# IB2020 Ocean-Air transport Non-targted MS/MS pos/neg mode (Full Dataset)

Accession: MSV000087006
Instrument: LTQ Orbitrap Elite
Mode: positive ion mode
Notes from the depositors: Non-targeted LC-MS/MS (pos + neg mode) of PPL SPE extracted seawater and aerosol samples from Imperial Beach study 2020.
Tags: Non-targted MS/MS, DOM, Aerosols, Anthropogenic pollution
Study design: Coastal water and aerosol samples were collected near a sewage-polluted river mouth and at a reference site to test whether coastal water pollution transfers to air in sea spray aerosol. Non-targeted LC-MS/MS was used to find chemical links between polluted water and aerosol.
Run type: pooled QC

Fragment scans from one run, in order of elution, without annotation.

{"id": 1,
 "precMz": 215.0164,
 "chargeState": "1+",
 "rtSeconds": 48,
 "mzs": [52.956, 71.925, 86.052, 120.981, 134.876, 145.940, 169.086, 171.117, 173.096, 187.076, 187.111, 194.949, 197.097, 215.017],
 "intensities": [181, 198, 196, 224, 187, 182, 197, 288, 608, 459, 999, 483, 421, 593]}

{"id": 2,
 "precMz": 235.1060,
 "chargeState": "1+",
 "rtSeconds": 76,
 "mzs": [111.053, 147.080, 151.039, 151.075, 175.075, 175.111, 179.106, 189.091, 189.127, 193.122, 207.100, 217.086, 217.121, 235.106],
 "intensities": [169, 26, 446, 26, 36, 41, 64, 32, 35, 30, 52, 29, 58, 999]}

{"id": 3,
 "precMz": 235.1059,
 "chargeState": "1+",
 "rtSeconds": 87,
 "mzs": [111.053, 151.038, 151.074, 161.132, 175.074, 175.111, 179.106, 189.090, 189.127, 193.121, 207.101, 217.085, 217.121, 235.105],
 "intensities": [170, 500, 26, 27, 29, 51, 45, 42, 49, 27, 30, 38, 55, 999]}

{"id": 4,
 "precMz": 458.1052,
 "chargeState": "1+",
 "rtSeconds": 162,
 "mzs": [58.052, 93.871, 114.865, 179.909, 220.108, 242.901, 256.821, 265.134, 297.123, 308.732, 311.747, 422.656, 430.072, 458.104],
 "intensities": [33, 33, 35, 31, 36, 30, 35, 54, 332, 36, 34, 34, 588, 999]}

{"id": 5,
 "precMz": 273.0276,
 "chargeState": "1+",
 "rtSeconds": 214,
 "mzs": [108.044, 116.027, 118.023, 156.011, 157.015, 158.006, 174.021, 176.017, 273.027],
 "intensities": [232, 57, 52, 999, 68, 931, 24, 21, 324]}

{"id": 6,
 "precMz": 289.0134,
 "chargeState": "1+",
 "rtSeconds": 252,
 "mzs": [90.977, 108.044, 132.014, 156.012, 157.015, 158.007, 176.018, 243.140, 243.174, 271.171, 289.013],
 "intensities": [21, 130, 35, 27, 74, 999, 27, 23, 20, 21, 85]}

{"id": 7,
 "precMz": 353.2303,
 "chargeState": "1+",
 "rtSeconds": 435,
 "mzs": [55.022, 69.974, 72.098, 75.909, 81.030, 87.926, 115.061, 187.051, 225.224, 238.254, 251.025, 345.005, 353.229],
 "intensities": [28, 25, 29, 27, 30, 27, 33, 30, 31, 34, 31, 28, 999]}

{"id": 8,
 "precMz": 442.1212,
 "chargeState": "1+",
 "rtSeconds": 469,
 "mzs": [93.058, 100.075, 102.910, 109.004, 110.093, 156.077, 239.084, 243.131, 246.110, 255.077, 320.070, 342.042, 426.037, 442.119],
 "intensities": [58, 999, 60, 70, 103, 311, 66, 67, 260, 92, 67, 188, 65, 561]}

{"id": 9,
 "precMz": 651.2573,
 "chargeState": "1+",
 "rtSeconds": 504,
 "mzs": [336.119, 337.123, 338.125],
 "intensities": [688, 999, 637]}

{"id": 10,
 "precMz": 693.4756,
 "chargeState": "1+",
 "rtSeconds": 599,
 "mzs": [66.044, 71.105, 123.048, 125.105, 153.013, 167.978, 184.073, 326.303, 346.837, 372.446, 390.409, 426.512, 552.534, 693.472],
 "intensities": [49, 32, 37, 36, 35, 38, 298, 42, 37, 39, 37, 33, 210, 999]}

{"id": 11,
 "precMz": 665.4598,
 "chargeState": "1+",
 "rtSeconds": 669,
 "mzs": [211.094, 409.216, 439.202, 440.204, 441.207, 477.352, 495.266, 496.267, 497.270, 505.346, 552.328, 553.332, 609.394, 665.461],
 "intensities": [44, 72, 42, 178, 120, 64, 118, 779, 999, 38, 205, 470, 63, 166]}

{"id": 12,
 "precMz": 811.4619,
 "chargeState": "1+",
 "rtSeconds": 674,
 "mzs": [230.992, 270.985, 273.178, 285.240, 301.213, 312.260, 313.273, 325.234, 329.027, 375.249, 555.218, 583.250, 585.446, 811.458],
 "intensities": [77, 201, 83, 89, 152, 94, 98, 173, 134, 271, 999, 925, 746, 996]}

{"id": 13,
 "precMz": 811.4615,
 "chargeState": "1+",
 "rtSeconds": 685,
 "mzs": [249.002, 270.985, 273.180, 301.212, 313.272, 314.276, 325.235, 329.026, 375.249, 555.219, 583.250, 585.447, 697.411, 811.457],
 "intensities": [34, 197, 78, 121, 51, 56, 103, 90, 140, 943, 897, 431, 35, 999]}

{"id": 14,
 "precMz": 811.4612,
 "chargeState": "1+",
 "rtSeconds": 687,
 "mzs": [128.164, 230.993, 270.985, 273.180, 285.242, 301.213, 325.235, 329.028, 357.131, 375.249, 555.219, 583.249, 585.445, 811.455],
 "intensities": [30, 50, 182, 69, 48, 74, 80, 64, 44, 121, 868, 829, 413, 999]}

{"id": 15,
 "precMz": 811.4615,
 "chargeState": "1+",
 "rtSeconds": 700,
 "mzs": [256.247, 270.984, 273.180, 285.242, 301.213, 325.236, 329.026, 375.251, 555.218, 583.250, 585.446, 684.862, 714.512, 811.451],
 "intensities": [53, 235, 85, 95, 58, 51, 107, 131, 911, 999, 325, 53, 57, 833]}

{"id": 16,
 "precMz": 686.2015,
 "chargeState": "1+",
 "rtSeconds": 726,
 "mzs": [91.057, 167.055, 225.042, 239.094, 240.095, 241.091, 299.060, 355.068, 356.070, 357.067, 359.027, 360.028, 361.025, 431.085],
 "intensities": [466, 351, 304, 464, 150, 193, 231, 255, 147, 339, 899, 552, 999, 171]}

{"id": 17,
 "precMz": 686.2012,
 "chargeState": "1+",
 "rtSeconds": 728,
 "mzs": [91.057, 167.055, 225.042, 239.094, 240.095, 241.090, 285.009, 299.061, 355.068, 356.070, 357.067, 359.027, 360.027, 361.025],
 "intensities": [437, 342, 238, 462, 141, 172, 139, 250, 286, 184, 335, 895, 446, 999]}

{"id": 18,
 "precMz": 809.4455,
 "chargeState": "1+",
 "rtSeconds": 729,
 "mzs": [270.985, 273.179, 288.995, 299.194, 329.027, 550.885, 555.219, 556.220, 581.234, 582.235, 741.084, 809.441],
 "intensities": [148, 60, 39, 82, 48, 23, 999, 38, 565, 46, 23, 926]}

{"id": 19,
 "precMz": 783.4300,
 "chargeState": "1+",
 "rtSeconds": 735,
 "mzs": [270.985, 273.179, 329.027, 555.219, 556.222, 783.426],
 "intensities": [103, 99, 48, 999, 222, 478]}

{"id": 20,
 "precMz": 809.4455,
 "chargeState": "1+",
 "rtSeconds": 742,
 "mzs": [51.900, 62.952, 65.009, 161.931, 198.975, 270.985, 273.180, 273.987, 288.998, 299.196, 329.028, 555.219, 581.234, 809.442],
 "intensities": [28, 28, 27, 26, 42, 164, 57, 28, 48, 69, 74, 970, 650, 999]}

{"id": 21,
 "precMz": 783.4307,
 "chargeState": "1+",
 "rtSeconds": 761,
 "mzs": [270.985, 273.180, 285.241, 329.026, 555.219, 783.426],
 "intensities": [106, 82, 33, 68, 999, 428]}

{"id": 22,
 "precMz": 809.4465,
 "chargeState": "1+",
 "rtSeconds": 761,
 "mzs": [113.963, 157.909, 270.985, 273.179, 288.996, 299.194, 329.026, 471.300, 555.218, 581.234, 581.366, 671.886, 723.176, 809.441],
 "intensities": [24, 22, 199, 92, 46, 112, 75, 21, 999, 787, 32, 24, 22, 824]}

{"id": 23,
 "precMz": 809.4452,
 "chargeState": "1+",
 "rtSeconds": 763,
 "mzs": [270.985, 273.178, 288.997, 299.194, 329.027, 555.219, 556.221, 581.235, 809.442],
 "intensities": [193, 105, 37, 85, 90, 999, 32, 777, 802]}

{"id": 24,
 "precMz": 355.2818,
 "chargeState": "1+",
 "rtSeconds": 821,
 "mzs": [67.924, 90.976, 91.057, 268.977, 285.009, 303.017, 355.280],
 "intensities": [5, 7, 27, 12, 25, 12, 999]}

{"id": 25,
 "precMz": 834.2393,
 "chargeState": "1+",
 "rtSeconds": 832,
 "mzs": [91.057, 167.055, 225.042, 239.094, 240.095, 241.091, 299.061, 300.061, 301.058, 355.069, 356.070, 357.067, 359.027, 361.025],
 "intensities": [294, 615, 268, 796, 227, 223, 999, 344, 396, 715, 352, 574, 389, 252]}
